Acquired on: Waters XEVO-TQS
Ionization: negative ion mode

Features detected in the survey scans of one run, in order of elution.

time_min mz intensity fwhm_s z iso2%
4.15 298.842 4.4e6 29 - -
4.15 298.970 3.9e6 32 - -
4.15 298.522 2.8e6 34 - -
4.19 204.159 1.1e7 42 - -
4.19 200.701 5.6e6 34 - -
4.19 299.034 5.0e6 24 - -
4.19 200.765 4.8e6 37 - -
4.19 210.689 3.9e6 29 - -
4.19 207.488 3.8e6 45 - -
4.19 200.509 3.4e6 37 - -
4.19 298.906 3.2e6 47 - -
4.19 216.258 3.0e6 21 - -
4.19 298.394 2.6e6 18 - -
4.19 298.458 2.6e6 34 - -
4.19 217.859 2.1e6 18 - -
4.24 214.530 1.3e7 21 - -
4.24 212.737 1.2e7 37 - -
4.24 212.609 1.2e7 53 - -
4.24 206.143 1.2e7 26 - -
4.24 212.865 1.2e7 26 - -
4.24 212.993 1.1e7 26 - -
4.24 212.801 1.1e7 26 - -
4.24 212.545 1.1e7 53 - -
4.24 212.481 9.6e6 53 - -
4.24 212.353 9.5e6 21 - -
4.24 212.417 8.8e6 50 - -
4.24 200.894 6.3e6 40 - -
4.24 116.384 6.2e6 47 - -
4.24 212.289 5.9e6 40 - -
4.24 201.214 5.0e6 37 - -
4.24 207.808 4.9e6 37 - -
4.24 205.247 4.6e6 47 - -
4.24 213.249 4.5e6 21 - -
4.24 214.210 4.0e6 45 - -
4.24 201.342 3.9e6 32 - -
4.24 298.586 3.5e6 37 - -
4.24 294.617 3.2e6 18 - -
4.24 294.425 3.1e6 18 - -
4.24 207.360 2.9e6 61 - -
4.24 211.393 2.8e6 34 - -
4.24 217.475 2.4e6 34 - -
4.24 299.226 2.2e6 29 - -
4.24 206.335 2.0e6 34 - -
4.24 218.307 1.7e6 18 - -
4.28 212.929 1.2e7 50 - -
4.28 214.402 1.2e7 34 - -
4.28 214.466 1.2e7 53 - -
4.28 205.375 1.1e7 26 - -
4.28 203.326 1.1e7 26 - -
4.28 217.347 1.1e7 34 - -
4.28 213.057 1.0e7 26 - -
4.28 214.338 8.2e6 45 - -
4.28 216.386 8.0e6 40 - -
4.28 211.073 7.1e6 29 - -
4.28 205.311 7.0e6 47 - -
4.28 200.829 6.5e6 34 - -
4.28 203.262 6.0e6 26 - -
4.28 201.086 5.8e6 40 - -
4.28 210.945 5.7e6 29 - -
4.28 214.274 5.7e6 32 - -
4.28 207.680 5.2e6 40 - -
4.28 210.753 4.9e6 32 - -
4.28 211.137 4.5e6 45 - -
4.28 211.201 3.7e6 42 - -
4.28 215.234 3.7e6 18 - -
4.28 303.644 3.6e6 18 - -
4.28 303.964 3.6e6 16 - -
4.28 203.198 3.5e6 29 - -
4.28 303.323 3.2e6 18 - -
4.28 292.825 3.2e6 18 - -
4.28 225.925 3.2e6 16 - -
4.28 284.310 3.2e6 21 - -
4.28 294.681 3.1e6 18 - -
4.28 292.953 2.8e6 32 - -
4.28 295.065 2.7e6 18 - -
4.28 221.764 2.5e6 16 - -
4.28 301.787 2.5e6 16 - -
4.28 298.650 2.4e6 40 - -
4.28 292.889 2.2e6 18 - -
4.28 295.129 2.1e6 24 - -
4.28 204.351 1.7e6 21 - -
4.32 214.594 1.4e7 21 - -
4.32 212.673 1.1e7 53 - -
4.32 215.106 1.1e7 21 - -
4.32 213.121 8.8e6 21 - -
4.32 217.411 6.1e6 29 - -
4.32 312.478 4.6e6 18 - -
4.32 210.817 4.6e6 34 - -
4.32 61.899 4.3e6 16 - -
4.32 201.278 3.9e6 37 - -
4.32 210.881 3.8e6 42 - -
4.32 292.633 3.4e6 18 - -
4.32 301.659 3.2e6 16 - -
4.32 296.666 3.2e6 16 - -
4.32 303.387 2.9e6 18 - -
4.32 296.794 2.9e6 18 - -
4.32 292.697 2.8e6 18 - -
4.32 218.051 2.6e6 18 - -
4.32 301.595 2.6e6 18 - -
4.32 292.569 2.4e6 47 - -
